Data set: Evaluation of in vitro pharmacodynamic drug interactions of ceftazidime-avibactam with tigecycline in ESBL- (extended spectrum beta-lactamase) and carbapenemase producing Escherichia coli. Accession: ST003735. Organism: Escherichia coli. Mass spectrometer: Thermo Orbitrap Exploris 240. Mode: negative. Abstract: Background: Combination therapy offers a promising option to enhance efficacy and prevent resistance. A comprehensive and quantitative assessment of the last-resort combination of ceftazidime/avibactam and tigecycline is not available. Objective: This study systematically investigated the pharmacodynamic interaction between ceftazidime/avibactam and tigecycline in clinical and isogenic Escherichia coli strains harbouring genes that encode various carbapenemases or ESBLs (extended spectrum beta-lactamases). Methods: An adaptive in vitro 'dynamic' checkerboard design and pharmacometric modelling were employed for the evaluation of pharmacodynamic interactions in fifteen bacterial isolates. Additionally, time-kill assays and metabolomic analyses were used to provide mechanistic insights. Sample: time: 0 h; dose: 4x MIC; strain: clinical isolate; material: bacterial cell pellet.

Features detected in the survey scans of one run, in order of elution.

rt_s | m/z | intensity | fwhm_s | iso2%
862 | 237.0833 | 1.1e5 | 18 | -
863 | 146.9661 | 6.6e5 | 10 | -
864 | 141.0170 | 1.9e6 | 3 | -
864 | 83.0251 | 4.3e5 | 4 | -
865 | 61.0181 | 2.0e6 | 4 | -
865 | 141.0171 | 2.0e6 | 8 | -
867 | 260.0777 | 7.6e4 | 6 | -
867 | 146.9661 | 6.9e5 | 4 | -
867 | 155.0019 | 6.8e5 | 4 | -
868 | 78.9591 | 9.2e4 | 5 | -
868 | 61.0181 | 1.9e6 | 4 | -
868 | 89.0245 | 3.6e5 | 19 | -
870 | 61.0182 | 2.0e6 | 2 | -
870 | 146.9661 | 6.3e5 | 5 | -
871 | 78.9591 | 1.5e5 | 3 | -
872 | 83.0251 | 4.1e5 | 5 | -
872 | 106.0412 | 2.6e5 | 2 | -
873 | 155.0019 | 7.0e5 | 9 | -
873 | 156.9910 | 3.6e5 | 16 | -
873 | 119.0171 | 2.3e5 | 31 | -
873 | 686.6948 | 9.2e4 | 6 | -
874 | 305.0690 | 2.0e5 | 7 | -
874 | 611.1444 | 1.5e5 | 7 | 9
875 | 194.9060 | 1.6e6 | 12 | -
875 | 136.8918 | 1.1e5 | 17 | -
875 | 444.0565 | 8.4e4 | 22 | -
875 | 134.8948 | 3.9e5 | 17 | -
875 | 195.9060 | 2.4e5 | 11 | -
875 | 192.9115 | 7.7e4 | 9 | -
876 | 61.0181 | 1.9e6 | 4 | -
876 | 166.9753 | 4.9e5 | 7 | -
876 | 191.0199 | 2.4e5 | 9 | -
876 | 783.2184 | 2.0e5 | 6 | -
876 | 205.0355 | 1.1e5 | 10 | -
877 | 78.9591 | 3.8e5 | 7 | -
877 | 442.0175 | 2.3e5 | 9 | -
877 | 96.9697 | 2.3e5 | 71 | -
878 | 767.7211 | 7.1e4 | 6 | -
878 | 146.9661 | 6.0e5 | 3 | -
878 | 482.9615 | 2.5e5 | 11 | 4
879 | 246.0620 | 6.3e5 | 8 | -
880 | 61.0181 | 2.0e6 | 11 | -
880 | 228.0515 | 2.6e5 | 8 | -
882 | 325.0839 | 1.8e5 | 8 | -
882 | 160.0825 | 1.0e5 | 10 | -
882 | 152.1156 | 6.2e4 | 7 | -
882 | 150.1152 | 2.0e5 | 8 | -
882 | 236.0961 | 1.1e5 | 8 | -
882 | 319.0637 | 9.1e4 | 8 | -
882 | 209.0771 | 9.0e4 | 11 | -
883 | 155.0019 | 6.7e5 | 6 | -
883 | 233.1216 | 3.0e5 | 11 | -
883 | 227.1015 | 1.6e5 | 9 | -
884 | 61.0181 | 2.0e6 | 4 | -
884 | 146.9661 | 9.3e5 | 10 | -
884 | 249.0955 | 1.1e5 | 9 | -
885 | 65.0146 | 2.1e5 | 24 | -
885 | 106.0412 | 1.2e5 | 4 | -
887 | 767.7209 | 1.3e5 | 6 | -
887 | 61.0206 | 6.1e4 | 8 | -
888 | 346.0272 | 8.2e4 | 68 | -
889 | 61.0181 | 1.9e6 | 2 | -
890 | 630.1035 | 9.7e4 | 6 | -
890 | 601.0089 | 9.5e4 | 6 | -
890 | 579.0269 | 6.1e5 | 6 | 6
890 | 402.9953 | 1.9e5 | 8 | -
890 | 289.0100 | 1.1e5 | 6 | -
894 | 155.0019 | 7.0e5 | 10 | -
894 | 106.0412 | 1.3e5 | 3 | -
894 | 83.0251 | 4.1e5 | 13 | -
896 | 133.0144 | 1.2e6 | 4 | -
896 | 61.0181 | 2.0e6 | 4 | -
896 | 146.9661 | 8.7e5 | 14 | -
896 | 83.0251 | 3.7e5 | 3 | -
897 | 155.0019 | 6.9e5 | 5 | -
899 | 83.0251 | 4.2e5 | 6 | -
899 | 61.0181 | 1.9e6 | 8 | -
900 | 61.9875 | 6.2e4 | 4 | -
902 | 141.0171 | 1.9e6 | 4 | -
902 | 156.9910 | 3.7e5 | 12 | -
902 | 66.0098 | 9.9e4 | 3 | -
903 | 155.0019 | 7.2e5 | 4 | -
904 | 141.0171 | 1.8e6 | 3 | -
904 | 763.6964 | 1.8e5 | 7 | -
905 | 65.0146 | 1.7e5 | 15 | -
906 | 155.0019 | 7.6e5 | 3 | -
906 | 146.9661 | 6.7e5 | 4 | -
908 | 61.0182 | 1.9e6 | 3 | -
909 | 141.0171 | 1.8e6 | 3 | -
910 | 614.6412 | 1.0e5 | 9 | -
910 | 625.6322 | 7.4e4 | 7 | -
911 | 61.0181 | 2.0e6 | 4 | -
911 | 595.6635 | 1.6e6 | 8 | -
911 | 606.6545 | 2.2e5 | 8 | -
911 | 133.0144 | 1.2e6 | 12 | -
911 | 155.0019 | 7.3e5 | 5 | -
911 | 617.6455 | 9.2e4 | 8 | -
912 | 844.7227 | 4.9e5 | 8 | -
913 | 855.7136 | 9.8e4 | 6 | -
914 | 155.0019 | 7.4e5 | 4 | -
914 | 141.0171 | 1.8e6 | 6 | -
914 | 119.0171 | 2.1e5 | 29 | -
915 | 763.6963 | 1.3e5 | 6 | -
917 | 61.0181 | 2.0e6 | 9 | -
917 | 146.9661 | 6.1e5 | 6 | -
917 | 119.9471 | 6.3e4 | 19 | -
919 | 61.0182 | 1.7e6 | 3 | -
921 | 155.0019 | 7.9e5 | 6 | -
921 | 106.0412 | 1.3e5 | 4 | -
922 | 133.0144 | 9.5e5 | 3 | -
922 | 141.0171 | 1.7e6 | 2 | -
922 | 83.0251 | 4.2e5 | 3 | -
922 | 179.0383 | 1.7e5 | 32 | -
923 | 61.9890 | 1.2e5 | 2 | -
926 | 860.2200 | 2.5e5 | 7 | -
927 | 236.8707 | 7.1e4 | 14 | -
928 | 234.8724 | 1.3e5 | 13 | -
928 | 164.8957 | 6.7e4 | 12 | -
929 | 438.5845 | 7.7e5 | 9 | -
929 | 162.8937 | 1.6e5 | 14 | -
929 | 159.8941 | 1.0e5 | 8 | -
929 | 156.8950 | 8.7e4 | 13 | -
929 | 242.8729 | 8.1e4 | 12 | -
929 | 238.8703 | 1.7e5 | 11 | -
929 | 160.8929 | 1.1e5 | 13 | -
929 | 161.8943 | 7.8e4 | 10 | -
930 | 240.8710 | 2.0e5 | 14 | -
930 | 237.8714 | 1.3e5 | 14 | -
930 | 239.8717 | 6.9e4 | 16 | -
931 | 155.0019 | 7.5e5 | 11 | -
931 | 83.0252 | 3.9e5 | 11 | -
931 | 748.1992 | 9.0e4 | 6 | -
932 | 61.0182 | 2.0e6 | 2 | -
932 | 73.0295 | 4.7e5 | 46 | -
932 | 179.0383 | 1.7e5 | 7 | -
932 | 141.0171 | 1.8e6 | 10 | -
932 | 159.8941 | 8.5e4 | 9 | -
934 | 106.0412 | 1.0e5 | 3 | -
935 | 133.0144 | 8.3e5 | 3 | -
935 | 155.0019 | 7.1e5 | 3 | -
935 | 83.0251 | 4.3e5 | 5 | -
936 | 156.9910 | 3.6e5 | 12 | -
937 | 141.0171 | 1.8e6 | 8 | -
937 | 481.9776 | 1.2e5 | 11 | -
938 | 146.9661 | 5.0e5 | 5 | -
939 | 133.0144 | 8.9e5 | 4 | -
940 | 83.0251 | 4.2e5 | 8 | -
940 | 106.0412 | 9.6e4 | 4 | -
940 | 829.2257 | 8.9e4 | 6 | -
941 | 432.5589 | 1.7e5 | 19 | -
942 | 155.0019 | 7.6e5 | 7 | -
945 | 61.0181 | 1.9e6 | 5 | -
945 | 141.0170 | 1.8e6 | 3 | -
947 | 116.9287 | 4.1e5 | 17 | -
947 | 278.0006 | 2.4e5 | 235 | -
947 | 119.0171 | 2.2e5 | 74 | -
947 | 524.6264 | 1.4e5 | 6 | -
947 | 61.0181 | 1.9e6 | 7 | -
947 | 293.0132 | 6.8e4 | 6 | -
949 | 133.0144 | 1.2e6 | 9 | -
950 | 141.0170 | 1.8e6 | 4 | -
950 | 165.0195 | 3.7e5 | 129 | -
950 | 668.1650 | 2.6e5 | 5 | -
950 | 220.9711 | 1.5e5 | 14 | -
950 | 293.0287 | 6.1e4 | 81 | -
950 | 247.9901 | 9.5e4 | 18 | -
950 | 222.9681 | 6.9e4 | 11 | -
951 | 133.0143 | 1.2e6 | 3 | -
952 | 250.9817 | 4.6e5 | 166 | -
952 | 156.9910 | 3.6e5 | 9 | -
952 | 320.0477 | 6.3e4 | 45 | -
952 | 61.0182 | 1.9e6 | 2 | -
952 | 252.9787 | 1.7e5 | 172 | -
952 | 355.9784 | 1.1e5 | 208 | -
954 | 133.0144 | 1.1e6 | 4 | -
954 | 116.9287 | 3.9e5 | 5 | -
956 | 179.0383 | 1.7e5 | 26 | -
957 | 61.0181 | 2.0e6 | 6 | -
957 | 65.0146 | 1.5e5 | 14 | -
959 | 156.9910 | 3.6e5 | 9 | -
959 | 91.0302 | 7.9e4 | 16 | -
959 | 155.0019 | 7.8e5 | 22 | -
959 | 146.9661 | 4.0e5 | 6 | -
960 | 116.9287 | 4.1e5 | 4 | -
960 | 83.0251 | 4.4e5 | 8 | -
964 | 141.0171 | 1.8e6 | 9 | -
964 | 61.0181 | 1.9e6 | 3 | -
964 | 363.6112 | 6.8e4 | 7 | -
964 | 728.2276 | 6.4e4 | 7 | -
966 | 61.0181 | 1.9e6 | 9 | -
966 | 156.9910 | 3.7e5 | 9 | -
967 | 89.0245 | 4.4e5 | 105 | -
968 | 83.0251 | 4.5e5 | 4 | -
968 | 146.9661 | 3.7e5 | 24 | -
970 | 83.0251 | 4.3e5 | 3 | -
972 | 61.0183 | 1.9e6 | 3 | -
973 | 155.0019 | 8.3e5 | 13 | -
974 | 156.9910 | 3.2e5 | 6 | -
974 | 83.0251 | 4.3e5 | 4 | -
975 | 133.0144 | 1.4e6 | 21 | -
976 | 338.9892 | 1.4e5 | 13 | -
977 | 83.0252 | 4.6e5 | 5 | -
978 | 61.0181 | 1.9e6 | 6 | -
978 | 230.5299 | 6.3e4 | 11 | -
979 | 96.9697 | 2.1e5 | 73 | -
979 | 328.9592 | 9.2e4 | 174 | -
980 | 133.0144 | 1.3e6 | 11 | -
982 | 61.0182 | 1.8e6 | 4 | -
982 | 156.9911 | 3.1e5 | 15 | -
983 | 83.0252 | 4.4e5 | 3 | -
983 | 313.9312 | 3.8e5 | 203 | -
983 | 205.0355 | 1.6e5 | 50 | -
984 | 116.9287 | 5.4e5 | 25 | -
985 | 286.9121 | 4.0e5 | 174 | -
985 | 535.0847 | 1.3e5 | 18 | -
985 | 89.0245 | 4.0e5 | 37 | -
985 | 288.9091 | 1.8e5 | 163 | -
986 | 61.0181 | 2.0e6 | 8 | -
986 | 155.0019 | 8.8e5 | 7 | -
987 | 191.0199 | 2.2e5 | 56 | -
987 | 208.9348 | 8.3e5 | 209 | -
987 | 210.9318 | 3.2e5 | 213 | -
987 | 209.9343 | 8.5e4 | 199 | -
988 | 273.8832 | 1.2e5 | 109 | -
989 | 179.0383 | 1.6e5 | 36 | -
990 | 133.0144 | 1.1e6 | 29 | -
991 | 83.0252 | 4.8e5 | 7 | -
991 | 155.0019 | 8.5e5 | 5 | -
991 | 272.8833 | 5.9e5 | 114 | -
991 | 391.9089 | 8.0e4 | 134 | -
994 | 156.9910 | 2.8e5 | 10 | -
995 | 61.0181 | 2.0e6 | 3 | -
995 | 83.0252 | 4.8e5 | 6 | -
996 | 61.0182 | 1.9e6 | 3 | -
997 | 155.0019 | 9.5e5 | 7 | -
1000 | 116.9287 | 6.3e5 | 16 | -
1000 | 287.9117 | 7.4e4 | 144 | -
1002 | 61.0183 | 1.8e6 | 3 | -
1002 | 65.0146 | 2.3e5 | 32 | -
1002 | 106.0412 | 1.8e5 | 5 | -
1003 | 179.0383 | 1.8e5 | 10 | -
1004 | 166.9839 | 2.1e5 | 144 | -
1004 | 61.0181 | 1.9e6 | 3 | -
1004 | 155.0019 | 9.5e5 | 39 | -
1005 | 173.9577 | 8.6e4 | 58 | -
1006 | 156.9910 | 3.2e5 | 24 | -
1007 | 364.8898 | 6.5e4 | 131 | -
1007 | 179.0383 | 1.7e5 | 29 | -
1009 | 116.9286 | 6.2e5 | 9 | -
1009 | 83.0251 | 4.7e5 | 13 | -
1009 | 314.9306 | 1.5e5 | 139 | -
1011 | 350.8610 | 9.8e4 | 76 | -
1012 | 68.0142 | 1.3e5 | 226 | -
1012 | 106.0412 | 1.5e5 | 4 | -
1016 | 61.0181 | 1.9e6 | 2 | -
1016 | 83.0251 | 5.0e5 | 4 | -
1016 | 65.0146 | 2.4e5 | 6 | -
1016 | 196.9027 | 6.2e4 | 55 | -
1017 | 146.9661 | 2.6e5 | 4 | -
1019 | 83.0251 | 4.9e5 | 9 | -
1022 | 173.9577 | 8.7e4 | 16 | -
1024 | 133.0144 | 7.6e5 | 9 | -
1027 | 73.0296 | 4.6e5 | 65 | -
1029 | 65.0146 | 2.5e5 | 7 | -
1029 | 83.0251 | 4.9e5 | 4 | -
1029 | 106.0412 | 1.6e5 | 3 | -
1030 | 173.9577 | 9.6e4 | 28 | -
1030 | 61.0182 | 1.8e6 | 3 | -
1030 | 89.0245 | 4.1e5 | 23 | -
1032 | 133.0144 | 6.8e5 | 11 | -
1032 | 83.0251 | 4.6e5 | 3 | -
1033 | 116.9287 | 5.1e5 | 11 | -
1039 | 61.0182 | 1.9e6 | 4 | -
1039 | 166.9839 | 2.3e5 | 34 | -
1040 | 73.0295 | 4.6e5 | 19 | -
1040 | 89.0245 | 4.2e5 | 14 | -
1040 | 232.9248 | 3.0e5 | 169 | -
1040 | 61.0181 | 1.9e6 | 2 | -
1040 | 83.0251 | 4.3e5 | 4 | -
1044 | 133.0144 | 6.0e5 | 3 | -
1044 | 174.9550 | 6.5e4 | 106 | -
1047 | 155.0019 | 9.3e5 | 11 | -
1048 | 94.9807 | 1.5e5 | 168 | -
1049 | 60.0172 | 7.5e4 | 3 | -
1049 | 61.0181 | 1.8e6 | 6 | -
1051 | 155.0019 | 9.3e5 | 8 | -
1052 | 232.9792 | 6.1e4 | 123 | -
1052 | 283.0285 | 6.1e4 | 43 | -
1053 | 141.0171 | 1.4e6 | 22 | -
1053 | 201.0257 | 8.9e5 | 36 | -
1054 | 61.0181 | 1.9e6 | 6 | -
1054 | 83.0251 | 5.2e5 | 4 | -
1054 | 65.0146 | 2.6e5 | 6 | -
1055 | 156.9910 | 2.9e5 | 2 | -
1056 | 106.0412 | 2.1e5 | 4 | -
1057 | 73.0295 | 4.6e5 | 6 | -
1057 | 156.9910 | 2.8e5 | 14 | -
1057 | 173.9577 | 1.0e5 | 9 | -
1058 | 133.0144 | 5.5e5 | 4 | -
1058 | 166.9839 | 2.4e5 | 52 | -
1059 | 61.0181 | 1.9e6 | 7 | -
1060 | 133.0144 | 5.4e5 | 6 | -
1062 | 61.0181 | 1.9e6 | 5 | -
1062 | 227.0051 | 6.8e4 | 162 | -
1063 | 83.0251 | 4.7e5 | 8 | -
1063 | 89.0245 | 4.3e5 | 35 | -
1064 | 173.9576 | 7.9e4 | 3 | -
1065 | 141.0171 | 1.3e6 | 43 | -
1065 | 83.0251 | 4.5e5 | 2 | -
1065 | 203.0232 | 1.2e5 | 56 | -
1067 | 65.0146 | 2.3e5 | 9 | -
1068 | 61.0181 | 2.0e6 | 6 | -
1069 | 83.0251 | 5.2e5 | 4 | -
1071 | 61.9889 | 9.7e4 | 5 | -
1072 | 106.0412 | 1.9e5 | 3 | -
1073 | 61.0182 | 1.9e6 | 9 | -
1075 | 155.0019 | 9.7e5 | 4 | -
1076 | 65.0146 | 2.3e5 | 4 | -
1076 | 91.0302 | 1.2e5 | 111 | -
1076 | 116.9726 | 7.5e4 | 216 | -
1077 | 155.0019 | 8.9e5 | 3 | -
1080 | 83.0251 | 5.3e5 | 5 | -
1080 | 146.9661 | 4.2e5 | 33 | -
1081 | 61.0182 | 1.9e6 | 2 | -
1081 | 65.0146 | 3.7e5 | 6 | -
1082 | 156.9910 | 2.2e5 | 2 | -
1082 | 83.0252 | 5.9e5 | 3 | -
1084 | 146.9661 | 4.5e5 | 8 | -
1086 | 61.0182 | 2.0e6 | 6 | -
1086 | 106.0412 | 6.9e5 | 3 | -
1086 | 83.0251 | 6.8e5 | 8 | -
1086 | 116.9287 | 4.7e5 | 5 | -
1086 | 65.0146 | 4.0e5 | 6 | -
1087 | 61.0182 | 1.9e6 | 3 | -
1087 | 155.0019 | 9.0e5 | 2 | -
1089 | 235.9537 | 2.2e5 | 225 | -
1090 | 61.0205 | 6.2e4 | 4 | -
1091 | 146.9661 | 4.0e5 | 3 | -
1092 | 167.8369 | 1.9e5 | 9 | -
1093 | 179.0383 | 1.7e5 | 62 | -
1094 | 155.0019 | 9.5e5 | 6 | -
1095 | 106.0412 | 8.3e5 | 4 | -
1095 | 65.0145 | 3.8e5 | 4 | -
1095 | 145.0522 | 7.3e4 | 5 | -
1096 | 61.0182 | 2.0e6 | 2 | -
1096 | 83.0251 | 6.0e5 | 4 | -
1096 | 116.9287 | 5.8e5 | 10 | -
1097 | 61.0182 | 2.0e6 | 2 | -
1097 | 119.0171 | 2.4e5 | 97 | -
1099 | 61.0181 | 2.0e6 | 5 | -
1099 | 167.8369 | 2.7e5 | 7 | -
1100 | 83.0251 | 6.0e5 | 4 | -
1100 | 65.0145 | 3.7e5 | 3 | -
1101 | 116.9287 | 6.0e5 | 4 | -
1104 | 179.0383 | 1.9e5 | 10 | -
1104 | 65.0146 | 4.5e5 | 8 | -
1105 | 141.0171 | 8.1e5 | 4 | -
1105 | 83.0251 | 5.9e5 | 6 | -
1105 | 109.0409 | 1.8e5 | 5 | -
1105 | 107.0364 | 1.1e5 | 3 | -
1105 | 145.0522 | 9.2e4 | 4 | -
1105 | 132.0569 | 8.9e4 | 3 | -
1105 | 124.0518 | 6.7e4 | 6 | -
1106 | 167.8369 | 3.1e5 | 4 | -
1106 | 134.8948 | 2.7e5 | 15 | -
1106 | 171.8320 | 1.1e5 | 21 | -
1107 | 116.9287 | 6.7e5 | 11 | -
1108 | 155.0019 | 9.7e5 | 6 | -
1108 | 167.8369 | 3.3e5 | 6 | -
1109 | 119.0171 | 2.6e5 | 11 | -
1109 | 61.0182 | 2.0e6 | 4 | -
1111 | 171.0679 | 7.9e4 | 5 | -
1111 | 119.0171 | 2.7e5 | 5 | -
1112 | 155.0019 | 9.5e5 | 8 | -
1112 | 83.0251 | 4.0e5 | 5 | -
1112 | 169.8338 | 3.2e5 | 43 | -
1113 | 171.8318 | 1.2e5 | 8 | -
1114 | 167.8369 | 3.6e5 | 2 | -
1116 | 61.0182 | 2.0e6 | 3 | -
1116 | 106.0412 | 1.2e6 | 3 | -
1116 | 83.0251 | 5.7e5 | 5 | -
1116 | 65.0146 | 3.9e5 | 13 | -
1116 | 109.0408 | 2.0e5 | 3 | -
1116 | 132.0569 | 8.5e4 | 3 | -
1116 | 163.0628 | 8.4e4 | 3 | -
1116 | 124.0517 | 8.0e4 | 3 | -
1116 | 107.0364 | 7.6e4 | 3 | -
1116 | 145.0521 | 7.3e4 | 3 | -
1117 | 61.0181 | 2.1e6 | 12 | -
1117 | 94.9807 | 2.5e5 | 29 | -
1117 | 179.0383 | 1.9e5 | 14 | -
1118 | 119.0171 | 2.8e5 | 8 | -
1119 | 106.0411 | 1.6e6 | 2 | -
1119 | 107.0364 | 1.2e5 | 4 | -
1119 | 132.0569 | 8.9e4 | 4 | -
1119 | 148.0518 | 7.0e4 | 3 | -
1119 | 159.0678 | 6.4e4 | 4 | -
1120 | 155.0019 | 9.4e5 | 6 | -
1120 | 85.9997 | 1.3e5 | 34 | -
1121 | 106.0412 | 1.1e6 | 3 | -
